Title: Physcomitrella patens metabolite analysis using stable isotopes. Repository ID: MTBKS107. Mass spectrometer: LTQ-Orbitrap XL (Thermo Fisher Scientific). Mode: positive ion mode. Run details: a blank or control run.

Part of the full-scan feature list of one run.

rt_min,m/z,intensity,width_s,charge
0.11,110.020,3.7e5,19,-
0.22,130.008,1.0e5,17,-
0.29,186.956,9.0e5,15,-
0.33,182.985,6.0e5,86,-
0.33,132.004,1.7e5,19,-
0.33,113.964,1.3e5,32,1
0.40,110.020,3.4e5,19,-
0.50,158.003,5.3e5,11,-
0.50,199.988,4.9e5,13,-
0.54,173.030,1.9e5,79,-
0.54,132.004,1.6e5,17,-
0.54,199.029,1.5e5,51,-
0.58,110.020,3.2e5,11,-
0.58,130.008,9.9e4,28,-
0.75,110.020,2.9e5,15,-
0.79,171.149,1.4e5,23,-
0.82,186.956,9.6e5,32,-
0.82,113.964,1.1e5,30,-
0.82,102.034,4.4e4,30,-
0.86,141.959,2.4e5,13,-
0.86,132.004,1.7e5,15,-
0.89,158.003,5.3e5,11,-
0.89,113.964,1.0e5,15,-
0.89,111.020,6.1e4,65,-
1.00,158.961,1.1e6,43,-
1.00,199.988,5.3e5,30,-
1.00,110.020,3.2e5,6,-
1.00,154.990,8.9e4,82,1
1.00,156.966,6.8e4,132,-
1.04,158.003,5.7e5,19,-
1.04,141.959,2.4e5,13,-
1.11,110.020,2.9e5,19,-
1.14,141.959,1.9e5,11,-
1.18,132.004,1.7e5,21,-
1.25,158.961,1.1e6,19,-
1.29,186.956,1.0e6,32,-
1.39,199.988,5.1e5,17,-
1.39,199.029,1.4e5,19,-
1.43,110.020,2.9e5,24,-
1.43,132.004,1.7e5,19,-
1.65,171.149,1.3e5,26,-
1.65,113.964,9.0e4,11,-
1.68,158.961,9.2e5,26,-
1.68,182.985,4.8e5,15,-
1.68,199.988,4.5e5,71,-
1.68,199.029,1.3e5,33,-
1.72,110.020,2.4e5,24,-
1.75,158.003,5.0e5,13,-
1.75,141.959,1.8e5,11,-
1.79,173.030,1.5e5,9,-
1.79,171.149,1.2e5,9,-
1.79,113.964,8.5e4,9,-
1.86,132.004,1.4e5,13,-
1.94,158.003,5.7e5,24,-
1.94,182.985,4.7e5,20,-
1.94,141.959,2.2e5,27,-
1.94,173.030,1.6e5,9,-
1.94,171.149,1.4e5,15,-
1.97,110.020,2.0e5,18,-
1.97,195.088,7.9e4,68,-
1.97,130.008,6.5e4,40,-
1.97,102.034,5.6e4,83,-
2.05,158.961,7.5e5,44,-
2.05,110.020,1.9e5,11,-
2.20,171.149,1.2e5,20,-
2.23,199.029,1.1e5,11,-
2.23,163.133,5.6e4,87,-
2.27,186.956,9.7e5,29,-
2.34,158.003,5.5e5,20,-
2.34,141.959,2.5e5,36,-
2.45,182.985,4.4e5,29,-
2.45,110.020,1.6e5,11,-
2.64,182.985,4.0e5,73,-
2.64,171.149,1.2e5,34,-
2.72,186.956,9.0e5,35,-
2.91,199.988,2.1e5,9,-
2.95,110.020,1.0e5,21,-
3.07,141.959,2.4e5,14,-
3.07,132.004,9.8e4,19,-
3.15,110.020,1.1e5,31,-
3.19,171.149,1.1e5,36,-
3.22,158.961,4.2e5,9,-
3.26,163.133,5.8e4,68,-
3.30,132.004,9.6e4,21,1
3.38,186.956,8.5e5,36,-
3.38,199.988,1.9e5,103,-
3.70,191.954,3.9e4,60,-
3.74,132.004,8.1e4,92,-
3.78,141.959,2.4e5,12,-
3.82,186.956,6.0e5,17,-
4.02,141.959,2.8e5,22,-
4.14,182.985,4.1e5,36,-
4.14,158.961,3.9e5,34,-
4.14,110.020,8.3e4,17,-
4.18,186.956,9.0e5,26,-
4.18,141.959,2.7e5,10,-
4.22,191.954,7.4e4,38,-
4.22,303.884,3.2e4,12,-
4.26,141.959,3.1e5,19,-
4.34,171.149,1.2e5,26,-
4.34,110.020,7.5e4,14,-
4.46,158.961,5.0e5,41,-
4.46,111.020,7.9e4,28,-
4.46,303.884,7.0e4,9,-
4.46,184.986,6.2e4,24,-
4.46,163.940,3.9e4,77,-
4.54,151.035,1.1e5,7,1
4.54,110.020,7.5e4,36,-
4.58,152.036,3.4e4,9,-
4.62,182.985,3.9e5,73,-
4.62,141.959,3.3e5,19,-
4.62,151.035,2.9e5,9,1
4.62,110.009,1.2e5,12,1
4.62,102.034,9.9e4,14,-
4.62,167.013,8.7e4,14,-
4.62,125.986,8.5e4,14,-
4.70,204.027,8.7e4,273,-
4.78,158.003,3.4e5,49,-
4.78,141.959,3.2e5,17,-
4.82,191.954,5.8e4,15,-
4.86,178.027,3.9e4,246,-
4.98,171.149,1.0e5,10,-
5.10,141.959,2.8e5,15,-
5.23,429.240,7.8e4,13,1
5.23,122.925,7.2e4,10,-
5.27,158.961,2.0e5,8,-
5.31,175.119,5.1e4,10,-
5.35,141.959,3.0e5,17,-
5.40,171.149,1.0e5,73,-
5.52,186.956,6.0e5,19,-
5.52,158.961,3.0e5,36,-
5.52,303.884,5.5e4,12,-
5.56,141.959,3.0e5,29,-
5.60,106.050,5.7e4,10,-
5.64,279.988,5.3e4,12,-
5.64,133.061,5.2e4,9,-
5.68,159.025,8.9e4,12,-
5.68,321.014,4.9e4,12,-
5.72,134.045,1.4e5,12,-
5.72,130.050,9.0e4,7,-
5.72,184.073,3.2e4,9,-
5.75,104.107,4.7e5,9,1
5.79,147.076,6.1e5,9,1
5.83,172.956,5.1e4,12,-
5.83,120.066,3.5e4,10,-
5.87,104.071,4.0e4,10,-
5.91,148.060,3.0e5,10,1
5.95,279.988,2.6e5,17,-
5.95,182.985,2.5e5,10,-
5.95,414.046,2.1e5,17,1
5.95,159.025,1.3e5,10,-
5.95,208.030,8.9e4,10,-
5.95,163.060,8.2e4,15,-
5.95,145.050,6.5e4,10,-
5.95,138.512,5.0e4,22,-
5.95,275.009,3.8e4,12,-
5.95,294.003,3.6e4,10,-
5.95,321.014,3.2e4,12,-
5.99,198.097,1.8e5,20,1
5.99,280.995,1.2e5,20,1
5.99,298.062,7.6e4,15,1
5.99,385.092,6.8e4,15,1
5.99,251.034,4.1e4,20,-
5.99,228.544,3.8e4,15,-
5.99,297.058,3.4e4,20,-
6.04,150.020,9.2e4,17,-
6.12,684.256,9.3e4,12,1
6.12,505.176,7.7e4,10,-
6.12,325.113,7.5e4,17,1
6.12,180.087,6.5e4,12,-
6.12,326.011,6.0e4,20,1
6.12,487.166,4.1e4,12,-
6.16,204.087,6.5e4,12,1
6.24,141.959,2.8e5,22,-
6.28,182.985,3.2e5,32,-
6.28,158.003,2.0e5,10,-
6.28,191.954,1.1e5,49,-
6.28,303.884,4.4e4,10,-
6.32,158.961,2.8e5,32,1
6.36,158.003,1.9e5,41,-
6.41,145.050,6.6e4,7,-
6.41,522.203,4.4e4,12,-
6.45,360.150,2.2e6,12,1
6.45,325.113,5.6e5,12,1
6.45,343.124,4.6e5,12,1
6.45,702.267,3.0e5,12,1
6.45,370.083,2.8e5,12,2
6.45,738.151,2.3e5,12,1
6.45,163.060,1.5e5,12,-
6.45,541.141,1.2e5,9,-
6.45,289.092,1.1e5,12,1
6.45,685.240,1.1e5,12,1
6.45,443.049,1.0e5,12,1
6.45,127.039,6.4e4,12,-
6.45,523.187,5.2e4,9,-
6.45,365.105,4.5e4,12,1
6.45,307.102,4.3e4,12,-
6.45,505.176,3.9e4,9,-
6.45,259.081,3.5e4,12,-
6.45,203.563,3.2e4,12,-
6.48,219.538,5.2e5,12,2
6.48,396.035,3.2e5,12,1
6.48,367.082,1.2e5,12,1
6.48,442.041,8.7e4,12,-
6.48,1044.383,7.7e4,9,1
6.48,488.065,7.3e4,12,1
6.48,211.552,5.5e4,12,-
6.48,199.025,5.3e4,12,-
6.48,240.052,4.7e4,12,2
6.48,362.097,3.8e4,9,-
6.48,220.539,3.2e4,12,-
6.52,171.149,9.9e4,17,-
6.64,141.959,3.1e5,31,-
6.81,158.003,2.2e5,24,-
6.81,158.961,1.9e5,22,1
6.81,171.149,1.1e5,20,-
6.81,227.035,5.0e4,31,-
6.85,250.051,7.6e4,162,1
6.89,209.964,8.3e4,34,-
6.89,237.977,3.6e4,31,-
6.97,260.975,4.8e4,36,-
6.97,219.948,4.4e4,29,-
7.01,233.980,6.8e4,43,1
7.01,250.991,4.7e4,43,-
7.05,172.977,9.5e5,16,1
7.05,186.956,5.7e5,89,-
7.05,158.003,1.8e5,65,-
7.05,214.004,1.5e5,19,-
7.05,223.980,1.4e5,26,-
7.05,177.956,8.2e4,12,-
7.05,184.986,7.5e4,12,-
7.05,233.946,7.1e4,9,-
7.05,303.884,6.7e4,9,-
7.05,197.081,6.6e4,16,1
7.05,170.982,5.8e4,14,-
7.05,128.951,5.4e4,19,-
7.05,265.006,5.2e4,19,1
7.05,204.967,4.0e4,12,-
7.05,218.982,3.8e4,12,-
7.05,229.975,3.6e4,12,-
7.05,205.969,3.2e4,26,-
7.08,182.985,3.8e5,45,-
7.08,118.086,1.6e5,12,-
7.08,163.977,5.7e4,26,-
7.12,171.149,1.2e5,28,-
7.12,190.029,4.9e4,28,-
7.16,163.133,6.1e4,123,-
7.16,149.003,4.6e4,33,-
7.16,279.159,3.9e4,958,-
7.20,164.030,4.1e4,36,-
7.24,195.088,9.7e4,262,-
7.24,195.026,5.5e4,36,-
7.28,273.077,7.7e4,31,-
7.32,132.958,3.3e4,43,-
7.36,241.050,1.3e5,36,1
7.36,270.004,5.5e4,31,-
7.40,182.985,3.6e5,100,-
7.40,141.959,3.1e5,10,-
7.40,110.020,8.6e4,44,-
7.40,259.061,4.5e4,36,-
7.44,113.964,5.6e4,149,-
7.48,141.959,3.3e5,34,-
7.52,172.977,3.3e5,34,-
7.77,141.959,3.1e5,19,-
8.09,158.961,1.0e5,29,-
8.26,186.956,4.0e5,96,-
8.26,158.961,1.8e5,12,-
8.26,191.954,1.3e5,78,-
8.26,209.964,1.2e5,91,-
8.26,303.884,6.0e4,10,-
8.30,171.149,1.1e5,86,-
8.54,141.959,3.1e5,15,-
8.58,158.961,1.4e5,47,-
8.62,158.003,1.5e5,15,-
8.79,141.959,3.3e5,27,-
8.99,141.959,3.0e5,39,-
9.07,191.954,1.2e5,42,-
9.24,158.003,1.4e5,20,-
9.45,182.985,2.7e5,27,-
9.45,158.003,1.2e5,7,-
9.49,186.956,3.3e5,67,-
9.49,158.961,1.2e5,35,-
9.70,119.107,5.8e4,473,-
9.74,141.959,3.3e5,30,1
9.74,118.943,5.4e4,35,-
9.74,283.263,5.4e4,975,-
9.78,153.127,3.6e4,239,-
9.86,141.959,3.0e5,10,-
9.86,191.954,1.2e5,18,1
9.95,227.035,7.3e4,391,1
10.11,182.985,3.1e5,30,-
10.11,158.003,1.3e5,52,-
10.11,119.107,5.6e4,67,-
10.19,141.959,2.6e5,20,-
10.32,191.954,1.4e5,40,-
10.32,303.884,3.4e4,10,-
10.61,186.956,2.2e5,12,-
10.65,111.020,6.4e4,15,-
10.69,182.985,2.4e5,17,-
10.73,186.956,7.3e5,9,1
10.73,141.959,3.2e5,34,-
10.73,158.961,2.9e5,12,1
10.73,191.954,2.5e5,9,1
10.73,209.964,2.4e5,17,1
10.73,303.884,2.0e5,9,-
10.73,227.983,1.5e5,9,1
10.73,184.986,1.5e5,9,1
10.73,158.003,1.3e5,27,-
10.73,171.149,1.0e5,119,-
10.73,260.975,9.6e4,14,1
10.73,199.988,8.4e4,9,-
10.73,237.977,7.9e4,175,1
10.73,219.949,7.6e4,17,-
10.73,112.018,6.8e4,9,-
10.73,250.991,5.8e4,17,-
10.73,163.940,5.8e4,14,-
10.73,149.956,4.6e4,9,-
10.73,184.961,4.0e4,9,-
11.14,163.133,5.4e4,111,-
11.26,141.959,3.0e5,37,-
11.30,158.003,1.1e5,12,-
11.35,186.956,2.9e5,62,-
11.35,191.954,1.2e5,54,-
11.35,209.964,1.1e5,61,-
11.38,182.985,2.8e5,12,-
11.76,141.959,2.7e5,34,-
11.76,195.088,1.0e5,271,-
11.88,171.149,1.1e5,56,-
12.00,182.985,3.0e5,42,-
12.00,110.020,9.4e4,49,-
12.20,232.980,2.3e6,159,1
12.20,186.956,4.8e5,14,-
12.20,279.004,2.8e5,113,-
12.20,158.961,1.7e5,14,-
12.20,191.954,1.6e5,19,1
12.20,233.980,1.5e5,17,1
12.20,230.985,1.4e5,139,-
12.20,303.884,1.3e5,9,-
12.20,184.986,9.3e4,9,-
12.20,112.018,7.6e4,9,-
12.20,265.972,7.5e4,70,1
12.20,149.956,6.3e4,9,-
12.20,306.999,4.2e4,157,1
12.20,217.957,3.4e4,14,-
12.44,110.020,1.1e5,31,-
12.48,182.985,3.7e5,41,-
12.48,158.003,1.4e5,22,-
12.48,171.149,1.2e5,22,-
12.48,116.053,8.3e4,10,-
12.48,197.081,5.1e4,10,-
12.56,132.102,7.2e4,12,-
12.68,110.020,1.2e5,10,-
12.77,141.959,2.2e5,34,-
12.77,171.149,1.3e5,45,-
12.80,116.053,8.8e4,45,1
12.89,284.099,5.2e4,12,1
12.93,158.003,1.5e5,41,-
12.93,191.954,1.3e5,92,1
12.93,158.961,1.2e5,17,1
12.93,112.018,5.5e4,10,-
12.93,303.884,4.2e4,10,-
13.09,178.027,4.0e4,434,-
13.12,274.007,3.2e4,163,-
13.16,141.959,1.8e5,16,-
13.20,110.020,1.6e5,26,-
13.24,250.051,1.8e5,195,1
13.24,195.088,1.0e5,73,-
13.24,204.027,8.3e4,554,-
13.24,268.061,7.9e4,178,-
13.24,113.964,6.5e4,221,-
13.28,119.107,6.0e4,201,-
13.36,110.020,1.6e5,12,-
13.36,158.003,1.5e5,12,-
13.40,182.985,3.6e5,28,-
13.40,141.959,1.9e5,14,-
13.40,171.149,1.3e5,17,-
13.40,149.045,4.4e4,318,-
13.52,182.985,3.5e5,16,-
13.52,141.959,1.8e5,12,-
13.64,141.959,1.6e5,21,-
13.64,163.133,6.2e4,156,-
13.67,110.020,1.8e5,23,-
13.71,141.959,1.7e5,25,-
14.09,186.956,4.4e5,14,-
14.09,158.961,1.5e5,72,-
14.09,112.018,6.4e4,18,-
14.13,158.003,1.7e5,53,-
14.13,111.020,1.4e5,70,-
14.17,171.149,1.6e5,42,-
14.52,110.020,2.1e5,23,-
14.52,195.088,1.1e5,42,-
14.52,121.086,9.5e4,12,-
14.52,102.091,8.7e4,69,-
14.52,163.133,7.2e4,24,-
14.68,110.020,1.7e5,19,-
14.84,166.086,1.9e5,12,1
14.84,171.149,1.5e5,39,-
14.84,158.961,1.3e5,29,-
14.84,102.091,6.7e4,14,-
14.88,110.020,1.7e5,15,-
